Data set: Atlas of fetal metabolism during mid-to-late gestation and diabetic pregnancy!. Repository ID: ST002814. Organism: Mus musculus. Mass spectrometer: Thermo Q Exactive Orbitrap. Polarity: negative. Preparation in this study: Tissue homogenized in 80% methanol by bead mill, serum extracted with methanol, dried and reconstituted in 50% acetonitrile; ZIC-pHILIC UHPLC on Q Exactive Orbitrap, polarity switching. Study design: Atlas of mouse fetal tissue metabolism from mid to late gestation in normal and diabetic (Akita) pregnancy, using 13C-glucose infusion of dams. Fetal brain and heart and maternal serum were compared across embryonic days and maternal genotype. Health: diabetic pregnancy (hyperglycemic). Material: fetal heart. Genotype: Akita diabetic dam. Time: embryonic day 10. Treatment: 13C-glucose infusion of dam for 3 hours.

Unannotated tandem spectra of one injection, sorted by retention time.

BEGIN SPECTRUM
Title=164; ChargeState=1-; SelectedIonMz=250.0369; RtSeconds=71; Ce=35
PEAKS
1. [166.054]=1.00
END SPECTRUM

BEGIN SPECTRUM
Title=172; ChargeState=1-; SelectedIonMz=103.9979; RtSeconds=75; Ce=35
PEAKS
1. [60.008]=1.00
END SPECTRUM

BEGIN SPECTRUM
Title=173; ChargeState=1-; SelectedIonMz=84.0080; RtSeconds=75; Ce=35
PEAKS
1. [77.231]=1.00
2. [64.605]=0.88
3. [71.482]=0.84
4. [78.374]=0.78
5. [56.051]=0.75
6. [59.056]=0.75
7. [64.601]=0.72
8. [54.375]=0.72
9. [54.037]=0.67
END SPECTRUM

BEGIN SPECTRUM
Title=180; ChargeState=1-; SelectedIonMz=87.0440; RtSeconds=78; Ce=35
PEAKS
1. [87.044]=1.00
2. [68.871]=0.07
END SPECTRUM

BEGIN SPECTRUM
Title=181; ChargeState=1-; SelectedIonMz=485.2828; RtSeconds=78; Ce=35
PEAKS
1. [485.283]=1.00
2. [53.922]=0.05
3. [53.919]=0.01
4. [469.252]=0.01
END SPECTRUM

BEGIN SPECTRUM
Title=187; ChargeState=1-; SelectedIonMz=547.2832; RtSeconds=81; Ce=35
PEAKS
1. [485.283]=1.00
2. [53.922]=0.05
END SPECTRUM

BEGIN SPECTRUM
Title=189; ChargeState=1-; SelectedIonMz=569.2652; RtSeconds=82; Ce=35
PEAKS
1. [485.283]=1.00
2. [507.265]=0.18
3. [99.008]=0.07
4. [53.922]=0.05
END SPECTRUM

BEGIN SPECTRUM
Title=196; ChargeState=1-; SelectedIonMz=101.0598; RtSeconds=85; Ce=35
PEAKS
1. [59.013]=1.00
2. [57.033]=0.86
3. [91.246]=0.30
4. [59.049]=0.30
5. [89.704]=0.09
6. [92.494]=0.08
7. [55.615]=0.07
END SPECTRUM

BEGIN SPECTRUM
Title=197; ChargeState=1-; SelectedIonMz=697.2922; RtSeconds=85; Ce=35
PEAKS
1. [60.992]=1.00
2. [297.126]=0.05
END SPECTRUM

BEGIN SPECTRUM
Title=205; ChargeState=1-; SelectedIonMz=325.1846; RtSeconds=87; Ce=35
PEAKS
1. [325.185]=1.00
2. [183.011]=0.08
END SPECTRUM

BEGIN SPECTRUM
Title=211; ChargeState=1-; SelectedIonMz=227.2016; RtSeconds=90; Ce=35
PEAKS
1. [227.202]=1.00
2. [227.239]=0.01
3. [227.105]=0.01
4. [227.285]=0.01
5. [227.247]=0.01
END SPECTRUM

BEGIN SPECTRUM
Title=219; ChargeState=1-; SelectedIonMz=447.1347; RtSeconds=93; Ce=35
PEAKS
1. [447.134]=1.00
2. [78.958]=0.05
3. [149.000]=0.04
4. [179.011]=0.01
5. [417.124]=0.01
6. [158.925]=0.01
7. [347.083]=0.01
END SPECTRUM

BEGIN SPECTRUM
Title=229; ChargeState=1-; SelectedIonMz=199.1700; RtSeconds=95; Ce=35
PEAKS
1. [199.170]=1.00
2. [128.996]=0.03
3. [58.993]=0.01
4. [68.995]=0.01
END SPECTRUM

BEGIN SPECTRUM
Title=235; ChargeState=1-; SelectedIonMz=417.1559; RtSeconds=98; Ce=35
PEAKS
1. [135.044]=1.00
2. [91.054]=0.05
END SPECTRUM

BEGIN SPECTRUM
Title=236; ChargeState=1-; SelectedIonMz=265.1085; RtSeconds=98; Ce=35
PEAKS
1. [85.028]=1.00
2. [59.013]=0.51
3. [96.959]=0.39
4. [97.028]=0.37
5. [69.033]=0.25
6. [71.013]=0.12
7. [79.018]=0.09
8. [119.049]=0.06
9. [57.033]=0.05
10. [149.060]=0.04
END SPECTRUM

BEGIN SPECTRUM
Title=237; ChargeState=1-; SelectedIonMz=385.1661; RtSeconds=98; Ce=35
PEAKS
1. [355.169]=1.00
2. [85.028]=0.82
3. [59.013]=0.52
4. [149.000]=0.36
5. [97.028]=0.32
6. [119.049]=0.21
7. [69.033]=0.16
8. [135.044]=0.12
9. [205.160]=0.11
10. [71.013]=0.10
END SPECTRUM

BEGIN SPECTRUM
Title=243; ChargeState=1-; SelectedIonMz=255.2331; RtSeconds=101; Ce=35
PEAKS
1. [255.233]=1.00
2. [255.132]=0.01
3. [255.291]=0.01
END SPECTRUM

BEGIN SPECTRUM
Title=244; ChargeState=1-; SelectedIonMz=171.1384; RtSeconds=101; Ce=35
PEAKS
1. [171.138]=1.00
2. [171.162]=0.02
3. [171.079]=0.01
4. [171.107]=0.01
5. [171.190]=0.01
6. [171.205]=0.01
END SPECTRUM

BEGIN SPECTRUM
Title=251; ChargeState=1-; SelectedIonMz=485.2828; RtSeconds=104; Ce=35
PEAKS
1. [485.283]=1.00
2. [53.922]=0.05
3. [53.919]=0.01
END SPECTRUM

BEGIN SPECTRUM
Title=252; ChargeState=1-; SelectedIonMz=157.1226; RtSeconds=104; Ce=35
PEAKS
1. [157.123]=1.00
2. [157.149]=0.02
3. [157.067]=0.01
4. [157.172]=0.01
5. [157.102]=0.01
6. [157.094]=0.01
END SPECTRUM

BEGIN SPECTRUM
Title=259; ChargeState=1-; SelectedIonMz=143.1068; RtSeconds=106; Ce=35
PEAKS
1. [143.107]=1.00
2. [143.152]=0.02
3. [143.056]=0.01
4. [143.068]=0.01
END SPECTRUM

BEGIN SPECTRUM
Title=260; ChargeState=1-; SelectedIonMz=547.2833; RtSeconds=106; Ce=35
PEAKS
1. [485.283]=1.00
2. [53.922]=0.05
END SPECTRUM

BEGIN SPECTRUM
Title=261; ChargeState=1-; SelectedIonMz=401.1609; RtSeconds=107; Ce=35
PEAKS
1. [135.044]=1.00
2. [283.265]=0.61
END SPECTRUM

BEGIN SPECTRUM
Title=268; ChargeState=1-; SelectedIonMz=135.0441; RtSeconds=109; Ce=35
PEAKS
1. [135.044]=1.00
2. [91.054]=0.42
3. [107.049]=0.03
4. [125.141]=0.03
5. [63.021]=0.02
END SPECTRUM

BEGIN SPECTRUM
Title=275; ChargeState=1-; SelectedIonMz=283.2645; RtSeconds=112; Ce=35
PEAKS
1. [283.265]=1.00
2. [283.328]=0.01
3. [283.214]=0.01
4. [283.148]=0.01
5. [283.320]=0.01
END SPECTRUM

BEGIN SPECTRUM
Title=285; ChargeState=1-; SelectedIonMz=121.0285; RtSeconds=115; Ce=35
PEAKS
1. [121.028]=1.00
2. [93.034]=0.06
3. [108.020]=0.02
4. [53.078]=0.01
END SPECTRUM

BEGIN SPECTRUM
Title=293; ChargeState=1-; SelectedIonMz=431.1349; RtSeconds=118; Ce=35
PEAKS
1. [121.028]=1.00
2. [135.044]=0.55
3. [165.019]=0.47
4. [283.265]=0.35
5. [149.024]=0.14
6. [295.083]=0.09
7. [431.140]=0.05
8. [205.160]=0.05
9. [78.958]=0.04
END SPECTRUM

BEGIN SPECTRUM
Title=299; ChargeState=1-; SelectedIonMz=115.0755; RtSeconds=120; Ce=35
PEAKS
1. [115.075]=1.00
2. [71.013]=0.04
3. [57.918]=0.02
4. [74.955]=0.02
5. [63.923]=0.02
6. [60.022]=0.02
END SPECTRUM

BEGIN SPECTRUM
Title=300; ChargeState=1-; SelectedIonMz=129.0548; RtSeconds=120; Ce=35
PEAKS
1. [129.055]=1.00
2. [58.993]=0.89
3. [68.994]=0.78
4. [61.916]=0.10
5. [85.028]=0.10
6. [71.880]=0.10
7. [83.118]=0.09
8. [80.917]=0.09
9. [55.958]=0.08
10. [99.971]=0.08
END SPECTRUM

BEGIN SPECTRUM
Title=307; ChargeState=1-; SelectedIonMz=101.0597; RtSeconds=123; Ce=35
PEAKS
1. [57.033]=1.00
2. [59.049]=0.28
3. [59.013]=0.11
END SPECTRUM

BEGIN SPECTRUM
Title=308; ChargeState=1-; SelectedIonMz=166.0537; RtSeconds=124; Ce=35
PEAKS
1. [81.952]=1.00
2. [153.006]=0.26
3. [81.960]=0.15
4. [68.994]=0.13
5. [82.959]=0.12
6. [114.059]=0.09
7. [146.163]=0.07
8. [93.982]=0.07
9. [88.874]=0.06
END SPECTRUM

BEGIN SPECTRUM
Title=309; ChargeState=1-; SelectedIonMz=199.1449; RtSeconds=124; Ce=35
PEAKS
1. [181.134]=1.00
2. [128.996]=0.05
END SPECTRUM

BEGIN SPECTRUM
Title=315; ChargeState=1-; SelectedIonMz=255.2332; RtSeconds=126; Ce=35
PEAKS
1. [255.233]=1.00
2. [255.132]=0.01
3. [255.180]=0.01
4. [255.290]=0.01
5. [255.186]=0.01
END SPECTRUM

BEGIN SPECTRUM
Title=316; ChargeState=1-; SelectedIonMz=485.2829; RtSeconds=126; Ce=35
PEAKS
1. [485.283]=1.00
2. [53.922]=0.05
3. [53.919]=0.01
END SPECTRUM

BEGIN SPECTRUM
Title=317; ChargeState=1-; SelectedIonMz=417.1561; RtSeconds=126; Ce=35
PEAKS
1. [135.044]=1.00
END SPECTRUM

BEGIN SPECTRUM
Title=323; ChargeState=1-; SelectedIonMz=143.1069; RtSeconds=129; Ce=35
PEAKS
1. [143.107]=1.00
2. [99.080]=0.01
3. [128.035]=0.01
END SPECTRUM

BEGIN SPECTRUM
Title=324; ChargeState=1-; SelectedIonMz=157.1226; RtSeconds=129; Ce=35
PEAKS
1. [157.123]=1.00
2. [113.096]=0.06
3. [139.075]=0.03
4. [59.013]=0.02
5. [113.060]=0.02
6. [85.065]=0.02
7. [90.970]=0.02
8. [97.065]=0.02
9. [83.049]=0.01
10. [111.081]=0.01
END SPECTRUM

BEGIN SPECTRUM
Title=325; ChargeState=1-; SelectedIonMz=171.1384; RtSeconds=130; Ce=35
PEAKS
1. [171.138]=1.00
2. [96.959]=0.10
3. [153.103]=0.07
4. [127.075]=0.05
5. [79.956]=0.04
6. [107.049]=0.03
7. [153.091]=0.02
8. [111.081]=0.02
9. [127.112]=0.02
10. [109.065]=0.01
END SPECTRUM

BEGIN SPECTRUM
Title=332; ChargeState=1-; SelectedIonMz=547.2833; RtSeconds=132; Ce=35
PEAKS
1. [485.283]=1.00
2. [53.922]=0.05
END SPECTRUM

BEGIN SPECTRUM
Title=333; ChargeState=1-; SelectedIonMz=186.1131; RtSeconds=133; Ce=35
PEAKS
1. [125.096]=1.00
2. [186.113]=0.85
3. [142.123]=0.07
4. [97.065]=0.05
END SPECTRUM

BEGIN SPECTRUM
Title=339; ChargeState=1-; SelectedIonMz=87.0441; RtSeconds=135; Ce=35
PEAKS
1. [87.044]=1.00
2. [73.031]=0.07
END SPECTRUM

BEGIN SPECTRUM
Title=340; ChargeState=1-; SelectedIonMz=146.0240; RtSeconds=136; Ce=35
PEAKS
1. [103.029]=1.00
2. [73.028]=0.59
3. [87.044]=0.58
4. [87.008]=0.43
5. [85.028]=0.41
6. [99.008]=0.36
7. [103.036]=0.20
END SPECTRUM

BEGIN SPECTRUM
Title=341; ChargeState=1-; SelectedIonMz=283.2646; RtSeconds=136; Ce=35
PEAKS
1. [283.265]=1.00
2. [283.140]=0.01
3. [283.330]=0.01
4. [283.213]=0.01
END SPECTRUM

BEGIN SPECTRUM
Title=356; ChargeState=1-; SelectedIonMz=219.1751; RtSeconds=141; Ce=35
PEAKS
1. [219.175]=1.00
2. [59.013]=0.01
3. [87.007]=0.01
END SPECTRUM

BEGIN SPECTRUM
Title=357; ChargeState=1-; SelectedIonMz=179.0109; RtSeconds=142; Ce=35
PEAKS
1. [149.000]=1.00
2. [78.958]=0.22
3. [179.011]=0.10
END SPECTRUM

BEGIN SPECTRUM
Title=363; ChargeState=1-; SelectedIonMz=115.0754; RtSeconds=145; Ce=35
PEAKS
1. [115.075]=1.00
2. [71.013]=0.19
3. [68.995]=0.02
4. [58.022]=0.01
END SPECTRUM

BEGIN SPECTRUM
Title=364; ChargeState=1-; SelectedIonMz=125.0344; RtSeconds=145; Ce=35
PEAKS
1. [125.034]=1.00
2. [81.033]=0.55
3. [79.110]=0.08
4. [52.984]=0.07
END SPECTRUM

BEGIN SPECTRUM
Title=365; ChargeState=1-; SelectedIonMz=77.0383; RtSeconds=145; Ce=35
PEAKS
1. [59.984]=1.00
2. [53.229]=0.98
3. [62.755]=0.93
4. [71.270]=0.84
5. [61.636]=0.82
6. [54.535]=0.68
END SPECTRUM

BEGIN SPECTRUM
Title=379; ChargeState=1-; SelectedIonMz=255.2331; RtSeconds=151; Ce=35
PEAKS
1. [255.233]=1.00
2. [255.125]=0.01
3. [255.290]=0.01
END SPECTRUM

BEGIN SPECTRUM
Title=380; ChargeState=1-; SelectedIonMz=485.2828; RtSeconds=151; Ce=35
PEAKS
1. [485.283]=1.00
2. [53.922]=0.05
3. [53.919]=0.01
END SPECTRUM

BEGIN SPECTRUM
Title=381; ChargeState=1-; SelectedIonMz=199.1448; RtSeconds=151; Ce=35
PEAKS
1. [181.134]=1.00
2. [128.996]=0.18
3. [68.995]=0.05
END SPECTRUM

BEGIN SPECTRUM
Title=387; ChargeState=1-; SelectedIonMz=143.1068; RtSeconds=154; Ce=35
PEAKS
1. [143.107]=1.00
2. [99.080]=0.02
3. [99.044]=0.01
4. [59.013]=0.01
5. [57.033]=0.01
6. [125.060]=0.01
7. [97.065]=0.01
8. [83.049]=0.01
9. [73.028]=0.01
10. [78.999]=0.01
END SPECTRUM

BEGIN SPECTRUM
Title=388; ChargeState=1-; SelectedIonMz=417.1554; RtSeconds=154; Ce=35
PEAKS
1. [135.044]=1.00
END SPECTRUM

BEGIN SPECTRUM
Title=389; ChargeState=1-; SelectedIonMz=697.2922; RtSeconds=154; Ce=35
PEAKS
1. [60.992]=1.00
END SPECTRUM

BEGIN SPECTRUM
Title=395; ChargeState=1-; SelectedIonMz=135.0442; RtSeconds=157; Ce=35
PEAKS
1. [135.044]=1.00
2. [91.054]=0.41
3. [107.049]=0.05
4. [108.020]=0.03
END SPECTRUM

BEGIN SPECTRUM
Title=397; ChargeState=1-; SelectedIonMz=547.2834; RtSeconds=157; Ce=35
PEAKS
1. [485.283]=1.00
2. [53.922]=0.05
END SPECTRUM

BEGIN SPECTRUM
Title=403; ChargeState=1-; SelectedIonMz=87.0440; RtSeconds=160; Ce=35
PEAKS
1. [87.044]=1.00
2. [87.022]=0.02
3. [87.069]=0.01
END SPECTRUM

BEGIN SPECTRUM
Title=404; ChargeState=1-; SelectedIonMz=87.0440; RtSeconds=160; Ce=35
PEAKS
1. [73.028]=1.00
2. [87.044]=0.60
3. [73.010]=0.40
4. [59.013]=0.27
END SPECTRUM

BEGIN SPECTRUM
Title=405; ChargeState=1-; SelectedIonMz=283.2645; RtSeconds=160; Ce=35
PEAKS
1. [283.265]=1.00
2. [135.044]=0.01
END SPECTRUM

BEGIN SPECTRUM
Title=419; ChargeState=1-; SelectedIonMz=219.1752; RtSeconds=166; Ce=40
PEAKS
1. [219.175]=1.00
2. [87.008]=0.01
END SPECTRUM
